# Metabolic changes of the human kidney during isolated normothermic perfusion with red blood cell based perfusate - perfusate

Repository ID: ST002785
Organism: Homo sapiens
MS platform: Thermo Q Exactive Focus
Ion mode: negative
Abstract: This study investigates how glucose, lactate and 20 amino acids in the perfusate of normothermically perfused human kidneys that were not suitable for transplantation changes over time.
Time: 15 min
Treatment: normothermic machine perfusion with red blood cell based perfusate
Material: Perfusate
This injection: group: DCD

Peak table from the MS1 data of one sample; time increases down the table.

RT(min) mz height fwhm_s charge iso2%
13.50 318.361 3.9e4 3 - -
13.50 125.900 5.1e4 2 - -
13.50 156.895 3.6e4 7 - -
13.51 111.009 7.7e4 23 - -
13.52 78.958 2.8e5 10 - -
13.54 76.970 6.6e4 15 - -
13.54 200.953 1.1e5 341 - -
13.57 78.959 2.0e5 6 - -
13.57 85.029 5.5e4 13 - -
13.58 583.974 5.3e4 159 - -
13.58 76.979 3.4e4 5 - -
13.58 175.005 6.0e4 4 - -
13.60 87.045 5.4e4 31 - -
13.60 118.999 4.7e4 6 - -
13.61 78.958 2.9e5 6 - -
13.62 115.040 1.1e5 36 - -
13.63 88.988 2.1e5 64 - -
13.63 140.972 4.2e4 11 - -
13.63 174.893 2.3e5 5 - -
13.64 174.899 7.3e4 38 - -
13.64 256.939 3.2e4 24 - -
13.64 125.900 4.2e4 16 - -
13.65 96.977 6.2e4 10 - -
13.66 78.958 2.7e5 3 - -
13.67 272.924 1.2e5 151 - -
13.71 78.958 2.6e5 5 - -
13.71 115.007 2.6e5 20 - -
13.71 151.061 3.8e4 4 - -
13.73 141.062 3.8e4 24 - -
13.74 175.018 2.5e5 13 - -
13.77 78.958 2.4e5 5 - -
13.77 98.967 5.2e4 67 - -
13.78 76.970 4.5e4 1 - -
13.79 78.959 1.6e5 3 - -
13.81 174.893 2.1e5 5 - -
13.81 80.975 1.8e5 170 - -
13.83 174.907 4.9e4 17 - -
13.84 96.977 6.1e4 2 - -
13.84 76.970 5.5e4 4 - -
13.84 125.900 3.9e4 5 - -
13.84 140.972 3.4e4 11 - -
13.87 78.959 1.6e5 5 - -
13.87 140.986 5.8e4 24 - -
13.88 76.979 3.4e4 8 - -
13.89 96.977 6.1e4 2 - -
13.89 140.972 3.4e4 8 - -
13.90 78.958 2.6e5 6 - -
13.90 123.022 1.0e5 186 - -
13.92 115.007 2.5e5 53 - -
13.92 254.371 4.6e4 8 - -
13.94 96.977 7.0e4 3 - -
13.95 84.009 5.5e4 28 - -
13.95 125.900 4.3e4 7 - -
13.96 78.958 2.4e5 6 - -
13.96 96.977 6.1e4 2 - -
13.98 125.900 4.6e4 10 - -
13.98 156.895 3.3e4 19 - -
13.99 76.979 3.2e4 5 - -
13.99 140.972 3.4e4 17 - -
14.00 175.006 5.2e4 10 - -
14.00 407.838 3.2e4 2 - -
14.01 96.977 6.4e4 1 - -
14.02 78.958 2.3e5 5 - -
14.04 96.977 6.8e4 2 - -
14.04 76.970 5.8e4 14 - -
14.04 119.070 5.3e4 16 - -
14.06 111.009 8.0e4 54 - -
14.07 119.000 5.5e4 32 - -
14.08 96.977 7.6e4 9 - -
14.09 78.958 2.0e5 4 - -
14.09 119.069 5.4e4 7 - -
14.11 78.958 2.1e5 4 - -
14.12 174.893 2.3e5 12 - -
14.12 87.045 5.7e4 37 - -
14.14 175.019 2.4e5 14 - -
14.14 145.098 1.4e5 121 - -
14.16 174.907 4.3e4 7 - -
14.17 78.958 2.3e5 5 - -
14.17 175.017 2.1e5 4 - -
14.18 174.894 2.2e5 1 - -
14.22 125.899 4.5e4 3 - -
14.25 174.895 2.2e5 10 - -
14.25 119.000 4.8e4 9 - -
14.25 76.979 3.6e4 17 - -
14.26 96.977 7.4e4 6 - -
14.27 125.900 4.9e4 6 - -
14.28 119.070 4.3e4 4 - -
14.31 125.900 4.3e4 5 - -
14.32 96.977 6.9e4 2 - -
14.33 78.958 2.1e5 9 - -
14.33 174.892 9.6e4 2 - -
14.33 119.069 5.3e4 2 - -
14.33 174.907 4.5e4 7 - -
14.35 96.977 6.6e4 3 - -
14.36 85.029 5.6e4 54 - -
14.37 76.970 5.5e4 3 - -
14.37 125.900 4.3e4 4 - -
14.38 175.018 2.2e5 6 - -
14.39 78.958 2.2e5 9 - -
14.40 96.977 7.1e4 7 - -
